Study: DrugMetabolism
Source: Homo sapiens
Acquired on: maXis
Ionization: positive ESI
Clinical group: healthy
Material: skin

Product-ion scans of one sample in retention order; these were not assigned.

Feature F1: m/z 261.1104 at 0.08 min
productMz: [261.1106,164.9362,168.9202,196.9940,190.9402,237.0216,130.9980,176.9974,184.9853,236.8860]
ab: [999,104,83,80,77,71,62,62,59,59]

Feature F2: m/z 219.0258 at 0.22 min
productMz: [219.0256,200.0431,209.0488,191.0352,182.0307,161.0292,127.0377,191.1767,159.0108,195.0227]
ab: [999,235,118,65,49,26,17,13,12,11]

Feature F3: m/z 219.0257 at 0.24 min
productMz: [219.0253,200.0410,209.0480,191.0372,177.0044,159.0730,170.0337,173.0290,172.0573,84.0480]
ab: [999,324,107,61,37,36,34,29,29,25]

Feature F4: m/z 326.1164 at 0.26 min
productMz: [145.0470,85.0243,127.0356,163.0582,97.0236,115.0388,164.0602,146.0521,223.0603,128.0401]
ab: [999,553,504,492,89,55,45,41,41,35]

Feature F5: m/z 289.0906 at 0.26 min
productMz: [200.0440,191.0379,209.0490,155.0261,127.0372,161.0239,164.0303,170.0362,192.0404,199.0396]
ab: [999,304,132,88,82,79,75,64,59,49]

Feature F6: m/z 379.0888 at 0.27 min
productMz: [200.0425,203.0512,290.0784,289.0648,85.0247,201.0320,191.0477,201.0616,191.0328,199.0389]
ab: [999,687,265,213,210,207,181,172,157,157]

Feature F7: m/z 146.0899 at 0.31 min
productMz: [146.0898,83.0426,87.0390,133.0157,111.0414,86.0577,98.0561,97.0329,118.0303,138.9841]
ab: [999,198,145,108,103,92,87,74,66,66]

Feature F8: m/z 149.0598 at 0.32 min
productMz: [149.0568,105.0508,121.0289,126.0255,106.0331,75.0354,130.0993,91.0193,123.0080,105.0301]
ab: [999,110,87,77,72,66,66,64,59,56]

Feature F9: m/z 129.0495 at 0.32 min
productMz: [129.0495,84.0391,112.0867,111.0418,102.0491,101.0147,100.9849,106.9901,118.0086,115.0103]
ab: [999,250,26,22,17,15,15,13,13,12]

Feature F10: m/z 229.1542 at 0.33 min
productMz: [229.1561,184.1090,142.0832,149.0568,129.1186,155.9780,185.0822,163.0322,179.9914,105.0241]
ab: [999,150,100,71,65,61,57,47,47,44]

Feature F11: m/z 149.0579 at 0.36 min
productMz: [149.0559,105.0254,105.9638,102.0514,130.0833,139.0161,134.0373,135.0277,130.9652,132.0261]
ab: [999,121,111,89,84,84,72,69,67,67]

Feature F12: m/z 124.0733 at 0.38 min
productMz: [124.0732,97.0570,121.0322]
ab: [999,52,49]

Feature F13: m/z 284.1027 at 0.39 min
productMz: [152.0533,135.0288,178.0168,247.0459,153.0554,155.0424,253.0039,265.2458,157.0652,211.9182]
ab: [999,105,103,97,95,92,89,82,79,74]

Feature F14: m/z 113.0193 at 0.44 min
productMz: [113.0187,90.9382]
ab: [999,74]

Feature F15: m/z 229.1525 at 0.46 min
productMz: [229.1558,149.0599,163.9367,184.0583,207.0125,167.0202,159.0326,107.0657,164.9462,186.9700]
ab: [999,155,111,107,101,73,67,63,63,59]

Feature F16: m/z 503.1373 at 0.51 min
productMz: [503.1357,341.0809,324.0271,338.9681,354.9614,336.0161,340.0770,355.9109,189.0103,337.0852]
ab: [999,343,96,91,91,78,78,78,73,73]

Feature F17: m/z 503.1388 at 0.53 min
productMz: [503.1410,341.0822,385.0205,155.0006,399.1775,261.1225,340.0689,272.0401,385.0723,369.9750]
ab: [999,141,116,104,89,70,68,64,64,61]

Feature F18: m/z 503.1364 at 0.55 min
productMz: [503.1378,341.0914,261.1052,287.9502,302.9771,317.9955,325.0859,340.0685,87.0815,199.0921]
ab: [999,262,108,85,76,74,72,70,68,63]

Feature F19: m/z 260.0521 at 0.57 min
productMz: [173.0152,189.0050,209.0237,97.0283,229.0304,139.9550,142.9350,195.9820,192.9981,110.0998]
ab: [999,745,618,581,563,545,545,545,527,509]

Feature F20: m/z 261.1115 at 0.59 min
productMz: [261.1113,145.0496,162.8369,201.0041,252.8842,227.1631,229.9938,245.1554,147.9790,173.0633]
ab: [999,122,93,84,84,81,81,81,78,78]

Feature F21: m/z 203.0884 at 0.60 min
productMz: [203.0867,171.0592,167.0345,130.9511,169.0402,160.0668,158.0022,161.9641,181.0278,158.1160]
ab: [999,478,41,40,38,37,35,35,35,34]

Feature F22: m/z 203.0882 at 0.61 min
productMz: [203.0876,171.0618,178.9992,172.0564,194.0654,146.9543,172.0336,193.0925,162.9593,117.9271]
ab: [999,323,77,74,61,48,47,45,44,41]

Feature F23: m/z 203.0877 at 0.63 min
productMz: [203.0893,171.0617,159.0560,85.0247,174.9522,158.0556,105.9511,144.9898,96.0388,97.0236]
ab: [999,670,83,54,54,52,50,50,45,45]

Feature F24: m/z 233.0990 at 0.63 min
productMz: [215.0881,153.0588,209.0585,162.0019,215.1107,216.0903,155.9794,124.9837,142.0309,163.0711]
ab: [999,387,306,297,234,234,216,198,198,198]

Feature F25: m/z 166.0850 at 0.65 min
productMz: [120.0781,166.0867,163.0250,121.0795,131.0453,149.0541,84.9555,125.0238,105.0313,143.9941]
ab: [999,464,79,73,49,49,40,36,33,31]

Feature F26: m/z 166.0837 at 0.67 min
productMz: [120.0773,166.0844,84.9551,121.0879,152.0381,145.0148,142.0292,125.1081,142.9612,161.9978]
ab: [999,536,90,90,63,51,44,41,41,40]

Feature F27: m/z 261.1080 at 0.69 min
productMz: [220.8620,136.9236,182.9769,195.0158,238.9703,237.0658,237.9384,216.9363,179.9668,217.0439]
ab: [999,755,731,707,585,561,561,512,487,439]

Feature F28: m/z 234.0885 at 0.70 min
productMz: [215.0879,186.0131,188.0401,161.9946,179.0607,225.9411,171.0621,115.0459,178.0537,216.0857]
ab: [999,468,442,404,354,354,316,303,303,303]

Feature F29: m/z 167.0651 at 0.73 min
productMz: [167.0667,84.9554,125.9854,143.9949,157.0194,163.0260,102.9471,138.0362,145.0178,102.9623]
ab: [999,326,111,95,90,90,84,79,73,65]

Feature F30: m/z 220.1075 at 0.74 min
productMz: [176.1145,159.1128,220.1048,161.0235,177.9664,182.9558,185.9777,186.0850,88.9520,189.9963]
ab: [999,137,134,130,104,104,104,104,100,100]
